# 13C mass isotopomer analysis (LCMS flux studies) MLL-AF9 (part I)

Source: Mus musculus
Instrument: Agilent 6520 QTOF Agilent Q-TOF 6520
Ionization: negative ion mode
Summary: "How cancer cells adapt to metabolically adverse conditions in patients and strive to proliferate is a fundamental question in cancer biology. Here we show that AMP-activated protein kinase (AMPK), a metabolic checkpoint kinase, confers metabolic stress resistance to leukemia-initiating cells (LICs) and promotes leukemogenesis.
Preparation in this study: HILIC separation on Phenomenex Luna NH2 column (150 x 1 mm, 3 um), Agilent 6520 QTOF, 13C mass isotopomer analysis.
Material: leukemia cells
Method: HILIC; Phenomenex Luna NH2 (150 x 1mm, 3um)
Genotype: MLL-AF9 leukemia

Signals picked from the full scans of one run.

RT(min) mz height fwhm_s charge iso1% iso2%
14.47 388.967 1.3e3 7 - - -
14.48 544.293 2.3e3 6 - - -
14.48 457.262 2.3e3 6 - - -
14.48 621.288 1.8e3 10 2 53 -
14.48 516.268 1.4e3 10 - - -
14.48 640.288 1.3e3 27 - - -
14.50 859.370 5.3e3 8 1 44 21
14.50 505.262 3.0e3 8 - - -
14.50 920.420 2.3e3 8 - - -
14.50 411.681 2.0e3 8 - - -
14.50 670.334 1.9e3 7 - - -
14.50 514.285 1.7e3 5 - - -
14.50 921.458 1.4e3 4 2 91 -
14.50 774.364 1.4e3 14 - - -
14.50 689.812 1.3e3 5 - - -
14.52 437.265 5.5e3 11 1 27 -
14.52 469.270 2.1e3 5 - - -
14.52 884.349 1.6e3 4 - - -
14.52 403.193 1.6e3 6 - - -
14.52 671.325 1.3e3 9 - - -
14.53 344.028 4.5e3 7 - - -
14.53 315.179 3.1e3 8 - - -
14.53 913.393 3.0e3 7 - - -
14.53 197.055 3.0e3 15 - - -
14.53 702.339 2.2e3 8 1 45 -
14.53 415.214 1.9e3 9 - - -
14.53 601.278 1.8e3 8 - - -
14.53 473.240 1.8e3 17 - - -
14.53 603.787 1.6e3 8 2 86 -
14.53 447.196 1.6e3 15 - - -
14.53 794.387 1.5e3 8 1 57 -
14.53 520.242 1.4e3 7 - - -
14.53 958.189 1.4e3 9 - - -
14.53 167.044 1.4e3 10 - - -
14.53 338.971 1.4e3 5 - - -
14.53 714.339 1.3e3 11 - - -
14.55 600.266 4.7e3 9 - - -
14.55 210.087 4.5e3 15 - - -
14.55 366.041 4.1e3 13 - - -
14.55 796.226 3.8e3 9 1 28 -
14.55 145.059 2.7e3 17 - - -
14.55 127.049 2.5e3 13 - - -
14.55 489.141 1.8e3 12 - - -
14.55 486.249 1.8e3 45 - - -
14.55 519.234 1.8e3 7 - - -
14.55 181.060 1.7e3 17 - - -
14.57 177.032 5.0e3 20 - - -
14.57 184.107 3.0e3 15 - - -
14.57 153.066 2.7e3 13 - - -
14.57 141.066 2.4e3 14 - - -
14.57 199.076 2.1e3 13 - - -
14.57 523.201 1.5e3 9 - - -
14.57 372.211 1.5e3 8 - - -
14.57 216.098 1.4e3 18 - - -
14.57 99.055 1.4e3 13 - - -
14.58 603.291 4.0e3 13 - - -
14.58 198.087 2.6e3 15 - - -
14.58 179.045 2.5e3 16 - - -
14.58 445.226 2.4e3 9 - - -
14.58 143.104 2.0e3 22 - - -
14.58 411.187 1.8e3 9 - - -
14.58 907.450 1.5e3 8 2 77 -
14.58 730.368 1.4e3 10 - - -
14.60 160.006 5.1e3 15 - - -
14.60 628.295 5.0e3 8 1 39 -
14.60 344.182 4.0e3 10 1 35 -
14.60 329.064 3.4e3 14 - - -
14.60 432.183 3.1e3 8 - - -
14.60 155.083 2.9e3 17 - - -
14.60 682.301 2.9e3 10 2 71 -
14.60 160.843 1.3e3 9 - - -
14.60 262.086 1.3e3 16 - - -
14.60 375.163 1.3e3 14 - - -
14.60 433.181 1.3e3 15 - - -
14.62 358.197 2.8e3 7 - - -
14.62 723.337 2.7e3 11 1 52 25
14.62 516.248 1.8e3 10 - - -
14.62 375.171 1.3e3 10 - - -
14.62 323.077 1.3e3 6 - - -
14.62 537.218 1.3e3 7 - - -
14.63 501.252 2.3e3 12 - - -
14.63 399.186 1.4e3 10 - - -
14.63 488.244 1.4e3 18 - - -
14.63 673.088 1.3e3 13 - - -
14.65 311.092 2.3e3 21 - - -
14.65 401.199 2.2e3 9 - - -
14.65 921.867 2.1e3 9 - - -
14.65 283.263 1.9e3 134 - - -
14.65 844.287 1.8e3 7 - - -
14.67 255.233 2.6e3 7 - - -
14.67 145.094 1.9e3 38 - - -
14.67 347.129 1.8e3 11 - - -
14.67 450.137 1.6e3 6 - - -
14.67 197.808 1.5e3 12 - - -
14.67 1114.057 1.5e3 10 2 107 -
14.68 1085.551 3.9e3 9 2 121 -
14.68 356.180 2.6e3 6 - - -
14.68 558.258 2.4e3 12 - - -
14.68 487.268 2.1e3 8 - - -
14.68 606.283 1.4e3 4 - - -
